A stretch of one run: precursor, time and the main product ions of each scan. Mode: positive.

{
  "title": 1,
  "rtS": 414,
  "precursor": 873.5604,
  "peaks": {"873.5587": 100,"873.4350": 1}
}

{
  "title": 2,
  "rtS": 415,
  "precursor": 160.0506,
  "peaks": {"160.0511": 26,"158.0347": 9,"143.0458": 33,"142.0396": 8,"132.0506": 28,"131.0436": 6,"130.0369": 100,"120.0258": 6,"117.0270": 19,"115.0230": 28,"105.0374": 5,"79.0159": 5}
}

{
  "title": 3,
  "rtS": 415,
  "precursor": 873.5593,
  "peaks": {"873.5590": 100}
}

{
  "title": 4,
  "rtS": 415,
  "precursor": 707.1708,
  "peaks": {"707.1700": 100,"563.5020": 4,"537.4841": 5,"431.0809": 6,"429.0820": 5,"361.0160": 6,"359.0201": 5,"358.0607": 3,"357.0586": 16,"356.0612": 9,"355.0598": 12,"343.0037": 3,"301.0450": 5,"299.0515": 5,"286.9957": 4,"285.9974": 3,"284.9928": 3,"281.0363": 4,"225.0437": 5,"223.0446": 9,"194.9801": 3,"184.0510": 19}
}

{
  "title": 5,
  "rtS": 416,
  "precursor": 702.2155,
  "peaks": {"445.1114": 8,"429.0815": 34,"372.0924": 12,"371.0919": 23,"361.0173": 11,"360.0198": 12,"359.0205": 34,"357.0597": 19,"356.0605": 37,"355.0600": 100,"341.0063": 18,"300.0487": 13,"299.0484": 52,"284.9957": 25,"281.0364": 20,"266.9853": 8,"225.0258": 16,"224.0451": 12,"223.0447": 50,"194.9816": 12,"184.0513": 17,"149.0177": 10}
}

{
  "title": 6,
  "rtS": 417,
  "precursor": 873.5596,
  "peaks": {"873.5586": 100,"711.5194": 1}
}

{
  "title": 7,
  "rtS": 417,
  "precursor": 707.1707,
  "peaks": {"707.1722": 100,"564.4999": 9,"563.5014": 13,"538.4901": 8,"537.4850": 23,"535.4677": 5,"361.0178": 9,"360.0218": 8,"358.0540": 5,"357.0533": 12,"356.0579": 9,"355.0631": 11,"301.0447": 7,"299.2449": 9,"299.0522": 8,"286.9973": 5,"284.9956": 5,"225.0448": 5,"223.0454": 6,"184.0509": 39,"149.0167": 5,"73.0087": 5}
}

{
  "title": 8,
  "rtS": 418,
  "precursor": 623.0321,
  "peaks": {"623.0315": 80,"558.0151": 33,"541.0062": 10,"540.0040": 100,"477.9863": 39,"475.9900": 24,"457.9796": 6,"455.9824": 21,"415.9649": 14,"413.9702": 14,"393.9633": 25,"353.9453": 5,"351.9503": 10,"333.9398": 4,"331.9434": 13,"311.9352": 4,"291.9270": 4,"290.9137": 5,"289.9298": 6,"287.9336": 4,"269.9220": 4,"125.9625": 4}
}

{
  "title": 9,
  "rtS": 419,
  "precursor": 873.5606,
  "peaks": {"873.5595": 100,"873.3973": 1}
}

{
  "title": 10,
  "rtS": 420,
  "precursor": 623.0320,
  "peaks": {"623.0319": 87,"558.0156": 34,"541.0057": 9,"540.0040": 100,"477.9852": 39,"475.9889": 23,"457.9761": 8,"455.9819": 20,"415.9657": 11,"413.9693": 15,"395.9587": 4,"393.9634": 25,"353.9465": 5,"351.9510": 11,"333.9383": 5,"331.9433": 13,"329.9478": 5,"311.9366": 4,"290.9144": 5,"289.9305": 9,"269.9220": 5,"125.9625": 4}
}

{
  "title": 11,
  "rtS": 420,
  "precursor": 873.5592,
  "peaks": {"873.5590": 100}
}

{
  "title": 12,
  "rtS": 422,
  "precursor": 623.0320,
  "peaks": {"623.0311": 84,"558.0159": 33,"541.0070": 8,"540.0038": 100,"478.9799": 4,"477.9859": 38,"475.9900": 24,"457.9784": 6,"455.9814": 22,"415.9653": 14,"413.9699": 16,"395.9581": 4,"393.9628": 25,"373.9561": 5,"351.9499": 10,"333.9399": 4,"331.9431": 14,"329.9466": 5,"290.9148": 5,"289.9290": 8,"287.9344": 5,"125.9620": 4}
}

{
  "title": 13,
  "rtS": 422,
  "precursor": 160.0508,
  "peaks": {"160.0498": 38,"158.0368": 6,"143.0449": 39,"142.0388": 9,"133.0243": 5,"132.0521": 20,"131.0386": 8,"130.0359": 100,"120.0232": 6,"118.0312": 6,"117.0265": 15,"115.0237": 41,"103.0236": 6}
}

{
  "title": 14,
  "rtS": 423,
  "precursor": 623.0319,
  "peaks": {"623.0317": 82,"559.0168": 4,"558.0145": 33,"541.0067": 13,"540.0034": 100,"477.9857": 44,"475.9887": 26,"457.9766": 7,"455.9819": 23,"415.9677": 15,"413.9701": 16,"395.9601": 5,"393.9622": 30,"353.9453": 6,"351.9499": 9,"331.9423": 15,"291.9258": 5,"290.9133": 5,"289.9294": 9,"287.9338": 5,"269.9221": 6,"125.9620": 5}
}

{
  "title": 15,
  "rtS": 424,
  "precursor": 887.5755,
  "peaks": {"887.5750": 100,"370.2617": 1,"194.9796": 1}
}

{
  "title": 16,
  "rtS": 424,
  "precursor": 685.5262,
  "peaks": {"685.5217": 9,"370.2578": 27,"369.2539": 100,"327.2403": 16,"300.2478": 20,"299.2456": 89,"243.2159": 8,"225.2026": 11,"207.1904": 10,"201.0553": 11,"183.0405": 9,"145.0213": 6,"137.1054": 12,"127.0090": 14,"125.1050": 7,"123.0871": 14,"111.0842": 11,"109.0701": 21,"108.9966": 18,"97.0690": 8,"95.0510": 13,"81.0338": 6}
}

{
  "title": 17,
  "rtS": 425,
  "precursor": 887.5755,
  "peaks": {"887.5747": 100}
}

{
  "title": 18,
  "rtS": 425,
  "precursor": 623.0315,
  "peaks": {"623.0316": 90,"558.0139": 34,"541.0053": 9,"540.0042": 100,"477.9853": 36,"475.9902": 21,"457.9783": 7,"455.9817": 20,"415.9666": 13,"413.9691": 14,"395.9590": 4,"393.9624": 22,"373.9562": 5,"353.9466": 5,"351.9506": 10,"333.9382": 4,"331.9447": 11,"329.9462": 5,"289.9290": 9,"287.9341": 4,"269.9233": 6}
}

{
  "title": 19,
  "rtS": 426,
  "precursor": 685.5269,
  "peaks": {"370.2581": 23,"369.2552": 100,"327.2411": 16,"300.2480": 16,"299.2448": 82,"243.2148": 6,"225.2023": 10,"207.1896": 9,"183.0414": 10,"159.0404": 6,"151.1217": 8,"145.0229": 5,"137.1047": 11,"127.0088": 14,"123.0861": 15,"111.0853": 9,"109.0699": 8,"108.9966": 20,"99.0111": 7,"95.0513": 11,"84.9927": 5,"80.9968": 8}
}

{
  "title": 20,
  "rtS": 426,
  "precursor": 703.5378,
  "peaks": {"388.2695": 9,"387.2662": 38,"370.2580": 26,"369.2543": 100,"299.2450": 22,"243.2145": 13,"225.2033": 22,"207.1905": 18,"151.1219": 12,"145.0227": 53,"137.1048": 17,"127.0100": 24,"125.1030": 11,"123.0868": 18,"111.0852": 14,"109.0698": 15,"108.9969": 16,"97.0675": 10,"96.9945": 9,"95.0517": 15,"84.9922": 10,"81.0332": 7}
}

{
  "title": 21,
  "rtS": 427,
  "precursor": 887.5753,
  "peaks": {"887.5755": 100,"370.2600": 1,"369.2552": 1}
}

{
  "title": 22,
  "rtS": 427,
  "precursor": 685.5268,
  "peaks": {"370.2582": 27,"369.2548": 95,"327.2424": 21,"300.2482": 24,"299.2448": 100,"225.2017": 8,"207.1913": 7,"201.0535": 8,"183.0413": 14,"151.1213": 6,"137.1046": 11,"127.0096": 16,"125.1019": 7,"123.0869": 16,"111.0855": 13,"109.0713": 10,"108.9962": 23,"97.0676": 8,"96.9953": 7,"95.0519": 12,"81.0335": 7,"80.9966": 9}
}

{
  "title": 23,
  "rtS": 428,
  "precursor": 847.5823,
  "peaks": {"523.4602": 5,"443.2948": 5,"425.2805": 5,"407.2722": 6,"387.2692": 5,"370.2578": 14,"369.2539": 70,"327.2428": 9,"300.2514": 20,"299.2448": 100,"297.2294": 11,"225.2019": 6,"207.1904": 5,"201.0546": 7,"183.0423": 15,"145.0222": 4,"127.0097": 12,"125.1025": 8,"108.9974": 8,"97.0675": 4,"84.9931": 4,"80.9969": 4}
}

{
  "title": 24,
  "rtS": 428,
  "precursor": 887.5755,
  "peaks": {"887.5750": 100}
}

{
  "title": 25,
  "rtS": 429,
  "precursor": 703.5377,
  "peaks": {"388.2684": 9,"387.2653": 29,"370.2573": 25,"369.2548": 100,"299.2453": 22,"243.2139": 8,"225.2026": 23,"207.1906": 18,"151.1219": 10,"145.0219": 47,"137.1048": 13,"127.0099": 16,"125.1038": 10,"123.0867": 18,"111.0852": 9,"109.0707": 17,"108.9965": 15,"97.0681": 9,"96.9946": 8,"95.0518": 13,"84.9929": 18,"83.0486": 7}
}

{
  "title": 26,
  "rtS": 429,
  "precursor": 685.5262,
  "peaks": {"370.2583": 21,"369.2548": 78,"327.2375": 9,"300.2482": 20,"299.2451": 100,"243.2118": 5,"230.0945": 8,"225.2035": 12,"207.1908": 6,"201.0552": 6,"183.0424": 9,"151.1212": 6,"137.1061": 8,"127.0087": 20,"125.1018": 5,"123.0864": 16,"111.0850": 7,"109.0691": 16,"108.9959": 18,"97.0656": 5,"95.0522": 9,"81.0329": 8}
}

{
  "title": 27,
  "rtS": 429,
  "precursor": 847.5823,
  "peaks": {"845.6068": 7,"551.5029": 8,"523.4662": 7,"443.2928": 8,"407.2730": 7,"387.2617": 8,"370.2582": 30,"369.2540": 86,"327.2390": 7,"300.2496": 17,"299.2459": 100,"297.2292": 9,"225.2022": 10,"183.0432": 24,"151.1227": 6,"145.0227": 8,"137.1057": 9,"127.0109": 7,"123.0878": 5,"111.0848": 6,"108.9950": 10,"95.0513": 11}
}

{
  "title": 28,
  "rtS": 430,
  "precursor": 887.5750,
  "peaks": {"887.5751": 100}
}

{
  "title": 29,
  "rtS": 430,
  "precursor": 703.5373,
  "peaks": {"388.2707": 8,"387.2667": 36,"370.2576": 28,"369.2547": 100,"299.2451": 22,"243.2150": 11,"225.2034": 24,"207.1915": 21,"184.0512": 7,"151.1219": 15,"145.0226": 42,"137.1046": 12,"127.0096": 25,"123.0877": 13,"111.0851": 16,"109.0686": 10,"108.9969": 15,"97.0672": 8,"96.9944": 7,"95.0517": 10,"84.9928": 11,"81.0328": 8}
}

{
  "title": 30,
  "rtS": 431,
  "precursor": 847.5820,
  "peaks": {"523.4717": 8,"443.2917": 6,"425.2845": 9,"407.2727": 5,"387.2664": 7,"370.2594": 17,"369.2531": 75,"327.2413": 9,"300.2508": 24,"299.2450": 100,"297.2296": 11,"225.2037": 10,"207.1951": 5,"201.0540": 9,"183.0427": 9,"127.0077": 9,"123.0883": 8,"111.0840": 8,"108.9959": 8,"96.9949": 7,"95.0518": 6,"84.9919": 5}
}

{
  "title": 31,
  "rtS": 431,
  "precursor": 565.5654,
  "peaks": {"565.5607": 3,"328.3297": 4,"327.3257": 18,"312.3095": 6,"311.2991": 21,"310.2993": 100,"309.3140": 14,"309.2826": 2,"300.2952": 7,"299.2939": 20,"285.2805": 2,"284.2785": 5,"283.2676": 18,"282.2661": 81,"281.2790": 12}
}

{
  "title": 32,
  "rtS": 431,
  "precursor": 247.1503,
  "peaks": {"189.0938": 4,"172.0874": 2,"166.0945": 2,"165.0891": 6,"154.0475": 7,"149.0621": 4,"148.0604": 23,"125.0603": 8,"124.0571": 100,"120.0509": 10,"107.0290": 11,"103.0224": 2,"98.0265": 5,"83.0247": 9,"65.9952": 2}
}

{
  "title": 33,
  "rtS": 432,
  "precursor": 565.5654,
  "peaks": {"565.5610": 3,"563.3514": 1,"562.3835": 2,"328.3258": 4,"327.3263": 19,"312.3067": 6,"311.3025": 22,"310.2988": 89,"309.3159": 17,"300.2969": 4,"299.2930": 20,"284.2784": 6,"283.2688": 24,"282.2663": 100,"281.2784": 13,"159.0362": 2,"85.0655": 1}
}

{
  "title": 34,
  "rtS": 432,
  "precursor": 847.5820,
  "peaks": {"551.4959": 5,"523.4712": 6,"443.2976": 7,"387.2647": 6,"370.2579": 12,"369.2546": 71,"327.2417": 7,"300.2491": 22,"299.2454": 100,"297.2279": 9,"225.2017": 8,"207.1908": 7,"183.0419": 18,"145.0233": 7,"137.1075": 6,"127.0092": 16,"123.0859": 5,"109.0701": 7,"108.9958": 7,"96.9942": 7,"95.0520": 6,"85.0660": 5}
}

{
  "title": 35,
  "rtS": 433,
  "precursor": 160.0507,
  "peaks": {"160.0508": 47,"143.0459": 26,"142.0378": 6,"133.0573": 4,"132.0523": 19,"131.0430": 17,"130.0362": 100,"118.0308": 5,"117.0264": 14,"115.0229": 21,"105.0363": 4,"103.0234": 6,"91.0226": 4}
}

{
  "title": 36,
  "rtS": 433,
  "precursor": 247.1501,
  "peaks": {"165.0890": 12,"154.0487": 5,"149.0669": 3,"148.0602": 39,"125.0616": 2,"124.0573": 100,"120.0518": 12,"108.0303": 2,"107.0288": 8,"103.0208": 3,"98.0262": 3,"83.0245": 2,"70.0270": 3}
}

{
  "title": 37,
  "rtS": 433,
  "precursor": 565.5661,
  "peaks": {"565.5629": 7,"562.3851": 1,"328.3251": 7,"327.3261": 23,"312.3073": 5,"311.3011": 20,"310.2984": 94,"309.3136": 21,"301.2877": 1,"300.2974": 4,"299.2915": 20,"285.2740": 1,"284.2761": 4,"283.2678": 18,"282.2651": 100,"281.2816": 18,"190.8798": 2,"175.0116": 1}
}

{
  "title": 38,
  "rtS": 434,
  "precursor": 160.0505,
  "peaks": {"160.0518": 26,"158.0336": 6,"144.0465": 5,"143.0456": 28,"142.0394": 5,"132.0516": 24,"131.0422": 13,"130.0363": 100,"130.0010": 5,"120.0264": 6,"117.0277": 13,"116.0244": 6,"115.0235": 14}
}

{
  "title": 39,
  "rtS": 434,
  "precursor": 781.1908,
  "peaks": {"781.1908": 100,"431.0803": 6,"430.0829": 8,"373.0898": 7,"371.0929": 8,"361.0176": 11,"360.0180": 7,"359.0181": 12,"358.0572": 6,"357.0582": 31,"356.0604": 19,"355.0605": 28,"343.0050": 5,"301.0464": 9,"300.0494": 10,"299.0511": 16,"297.0676": 6,"286.0006": 6,"284.9957": 10,"281.0382": 6,"224.0444": 6,"223.0439": 11}
}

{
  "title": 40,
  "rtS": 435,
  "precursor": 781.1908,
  "peaks": {"781.1915": 100,"431.0816": 9,"373.0898": 6,"372.0945": 6,"371.0919": 6,"361.0184": 7,"360.0196": 8,"359.0185": 10,"358.0602": 6,"357.0574": 22,"356.0611": 17,"355.0610": 23,"301.0475": 6,"300.0504": 7,"299.0493": 12,"286.9934": 4,"285.9961": 5,"284.9955": 7,"281.0377": 4,"225.0245": 4,"224.0437": 4,"223.0450": 10}
}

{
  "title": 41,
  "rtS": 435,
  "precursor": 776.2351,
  "peaks": {"445.1154": 7,"430.0854": 10,"429.0824": 22,"372.0957": 11,"371.0922": 27,"361.0163": 7,"360.0202": 12,"359.0189": 36,"357.0595": 17,"356.0608": 35,"355.0603": 100,"341.0085": 11,"300.0474": 9,"299.0483": 45,"297.0699": 10,"284.9962": 19,"281.0368": 15,"266.9841": 9,"225.0260": 14,"223.0455": 32,"167.0314": 10,"149.0191": 8}
}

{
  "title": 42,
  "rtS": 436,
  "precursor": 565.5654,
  "peaks": {"565.5701": 6,"547.5521": 2,"328.3311": 4,"327.3253": 21,"312.3097": 3,"311.3010": 23,"310.2989": 100,"309.3137": 16,"300.2945": 6,"299.2920": 23,"284.2718": 3,"283.2672": 23,"282.2661": 99,"281.2810": 23}
}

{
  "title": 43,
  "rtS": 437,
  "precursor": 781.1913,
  "peaks": {"781.1912": 100,"431.0762": 6,"430.0818": 5,"373.0882": 7,"372.0949": 6,"371.0902": 5,"361.0166": 11,"360.0186": 8,"359.0181": 9,"358.0565": 5,"357.0587": 21,"356.0616": 17,"355.0597": 19,"341.0060": 5,"301.0472": 11,"300.0520": 9,"299.0490": 12,"286.9923": 6,"284.9977": 6,"281.0379": 5,"266.9872": 5,"223.0460": 9}
}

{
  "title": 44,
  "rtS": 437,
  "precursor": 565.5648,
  "peaks": {"565.5710": 6,"563.3721": 2,"563.2937": 2,"328.3277": 5,"327.3256": 19,"312.3080": 6,"311.3004": 24,"310.2991": 99,"309.3123": 15,"300.2975": 6,"299.2926": 24,"284.2795": 2,"283.2667": 23,"282.2652": 100,"281.2804": 15,"69.0301": 2}
}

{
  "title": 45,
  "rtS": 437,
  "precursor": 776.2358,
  "peaks": {"431.0808": 8,"430.0822": 11,"429.0826": 23,"372.0936": 12,"371.0927": 33,"360.0207": 11,"359.0179": 38,"357.0603": 21,"356.0619": 42,"355.0604": 100,"341.0065": 15,"301.0463": 9,"300.0499": 11,"299.0491": 54,"285.9955": 10,"284.9968": 26,"281.0366": 15,"266.9828": 10,"225.0249": 15,"224.0443": 8,"223.0454": 31,"149.0192": 9}
}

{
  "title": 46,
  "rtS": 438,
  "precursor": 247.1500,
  "peaks": {"189.0925": 2,"172.0886": 2,"165.0893": 8,"154.0484": 10,"149.0649": 2,"148.0604": 34,"125.0607": 7,"125.0367": 2,"124.0571": 100,"121.0558": 2,"120.0502": 7,"108.0278": 3,"107.0285": 8,"98.0249": 2,"83.0249": 6}
}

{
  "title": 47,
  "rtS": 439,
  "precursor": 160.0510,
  "peaks": {"160.0493": 38,"158.0320": 5,"144.0503": 5,"143.0459": 24,"142.0393": 8,"132.0541": 24,"131.0428": 17,"130.0359": 100,"117.0268": 25,"116.0253": 7,"115.0241": 13,"103.0203": 4,"102.0567": 4,"91.0202": 5}
}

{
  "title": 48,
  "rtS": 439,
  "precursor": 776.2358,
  "peaks": {"446.1146": 8,"429.0848": 19,"373.0905": 10,"372.0991": 10,"371.0908": 23,"360.0248": 11,"359.0199": 33,"358.0580": 7,"357.0582": 26,"356.0614": 30,"355.0604": 100,"341.0094": 12,"301.0472": 9,"300.0478": 12,"299.0479": 44,"285.9962": 10,"284.9977": 17,"281.0367": 14,"266.9850": 11,"225.0254": 9,"223.0449": 26,"73.0088": 8}
}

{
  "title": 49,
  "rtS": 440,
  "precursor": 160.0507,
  "peaks": {"160.0505": 36,"158.0321": 5,"143.0448": 30,"142.0383": 5,"133.0553": 5,"132.0514": 27,"131.0410": 7,"130.0363": 100,"117.0267": 19,"115.0238": 41}
}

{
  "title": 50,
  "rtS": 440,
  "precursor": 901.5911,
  "peaks": {"901.5911": 100,"731.4837": 2,"194.9836": 3}
}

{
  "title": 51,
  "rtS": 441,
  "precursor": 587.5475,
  "peaks": {"587.5479": 100,"586.0430": 4,"585.4399": 3,"559.0112": 2,"558.0182": 10,"455.9771": 2,"437.1821": 5,"263.1348": 2}
}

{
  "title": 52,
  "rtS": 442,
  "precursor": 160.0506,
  "peaks": {"160.0501": 35,"158.0370": 5,"144.0462": 5,"143.0456": 34,"142.0388": 5,"132.0535": 18,"131.0407": 17,"130.0365": 100,"117.0273": 18,"115.0228": 17,"105.0123": 4,"103.0224": 4,"91.0194": 5}
}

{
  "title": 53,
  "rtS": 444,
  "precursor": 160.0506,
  "peaks": {"160.0490": 30,"158.0352": 3,"143.0455": 22,"132.0521": 18,"131.0397": 6,"130.0366": 100,"120.0252": 6,"117.0266": 19,"115.0217": 11,"105.0380": 4}
}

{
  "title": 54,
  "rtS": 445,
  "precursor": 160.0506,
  "peaks": {"160.0509": 26,"158.0355": 6,"143.0444": 18,"142.0386": 5,"132.0531": 17,"131.0437": 9,"130.0362": 100,"118.0354": 3,"117.0258": 10,"115.0232": 20}
}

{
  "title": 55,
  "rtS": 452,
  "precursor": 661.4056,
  "peaks": {"661.4103": 10,"659.2991": 3,"579.4657": 3,"552.3316": 3,"551.3292": 5,"496.2735": 4,"495.2653": 11,"489.3900": 4,"468.4083": 9,"467.4034": 19,"439.1912": 3,"344.1715": 3,"245.0933": 3,"195.9855": 11,"194.9814": 100,"123.0870": 2}
}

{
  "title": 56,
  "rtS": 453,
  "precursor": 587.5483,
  "peaks": {"587.5485": 100,"585.4394": 2,"558.0098": 6,"438.1931": 1,"437.1799": 1,"70.0284": 1}
}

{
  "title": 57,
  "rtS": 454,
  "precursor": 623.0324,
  "peaks": {"623.0308": 77,"558.0157": 31,"541.0046": 9,"540.0040": 100,"477.9846": 38,"475.9883": 24,"457.9777": 7,"455.9827": 21,"415.9649": 15,"413.9684": 13,"395.9590": 5,"393.9628": 24,"373.9546": 4,"353.9444": 5,"351.9507": 11,"331.9437": 12,"329.9483": 5,"291.9264": 5,"290.9138": 5,"289.9293": 10,"269.9219": 5,"125.9620": 5}
}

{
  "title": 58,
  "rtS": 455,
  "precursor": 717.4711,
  "peaks": {"717.4659": 11,"580.4625": 4,"579.4598": 12,"577.5200": 7,"549.4840": 6,"545.4520": 4,"524.4765": 5,"523.4713": 17,"498.2718": 4,"497.2714": 10,"355.0710": 3,"311.2807": 18,"284.2534": 10,"283.2486": 89,"281.0394": 3,"255.2166": 32,"196.9925": 3,"195.9858": 5,"194.9817": 100,"184.0499": 3,"109.0685": 5,"64.9379": 3}
}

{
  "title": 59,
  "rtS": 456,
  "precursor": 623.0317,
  "peaks": {"623.0308": 79,"558.0150": 34,"541.0047": 10,"540.0038": 100,"477.9847": 40,"475.9885": 27,"457.9785": 7,"455.9820": 21,"415.9662": 15,"413.9706": 16,"393.9632": 25,"391.9675": 5,"373.9557": 4,"353.9448": 5,"351.9507": 8,"333.9363": 5,"331.9434": 14,"311.9356": 5,"289.9313": 7,"287.9344": 5,"269.9227": 5,"125.9621": 4}
}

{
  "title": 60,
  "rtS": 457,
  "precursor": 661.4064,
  "peaks": {"661.4031": 8,"607.3959": 2,"579.4595": 3,"551.3273": 5,"523.4659": 3,"496.2702": 3,"495.2608": 8,"490.3927": 3,"468.4099": 11,"467.4053": 21,"439.2001": 2,"437.1876": 2,"312.2395": 3,"245.0976": 3,"243.1774": 2,"196.9869": 3,"195.9818": 4,"194.9812": 100,"152.1298": 2,"121.9983": 3,"111.0832": 3,"95.0507": 6}
}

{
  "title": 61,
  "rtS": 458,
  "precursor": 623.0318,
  "peaks": {"623.0320": 83,"558.0147": 32,"541.0056": 9,"540.0041": 100,"478.9842": 4,"477.9848": 33,"475.9893": 20,"457.9789": 6,"455.9832": 21,"415.9659": 14,"413.9696": 16,"395.9595": 4,"393.9631": 25,"373.9586": 4,"353.9450": 4,"351.9502": 9,"331.9432": 13,"329.9493": 5,"311.9358": 5,"291.9265": 5,"289.9308": 8,"269.9232": 5}
}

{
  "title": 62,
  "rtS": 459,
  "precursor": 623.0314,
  "peaks": {"623.0320": 86,"558.0152": 38,"541.0071": 10,"540.0034": 100,"478.9828": 5,"477.9857": 40,"475.9902": 27,"457.9781": 7,"455.9814": 24,"415.9642": 14,"413.9698": 16,"393.9636": 26,"373.9557": 5,"353.9458": 5,"351.9498": 8,"333.9392": 6,"331.9431": 12,"291.9250": 4,"290.9135": 6,"289.9299": 8,"287.9326": 5,"269.9229": 7}
}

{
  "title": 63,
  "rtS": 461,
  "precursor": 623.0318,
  "peaks": {"623.0314": 77,"558.0144": 32,"541.0062": 10,"540.0038": 100,"477.9852": 38,"475.9888": 22,"457.9759": 6,"455.9843": 21,"415.9664": 13,"413.9689": 16,"393.9635": 27,"373.9563": 5,"353.9477": 7,"351.9493": 9,"333.9357": 4,"331.9426": 13,"309.9380": 4,"290.9135": 4,"289.9302": 9,"287.9342": 4,"269.9225": 6,"125.9626": 5}
}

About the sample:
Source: Micrococcus sp.
Instrument: impact HD
Setting: human skin isolate
Material: culture extract of skin isolate
Extract: SPE HLB, 100% MeOH elution
Medium: TSB
Title: Human Skin Microbiome Isolates
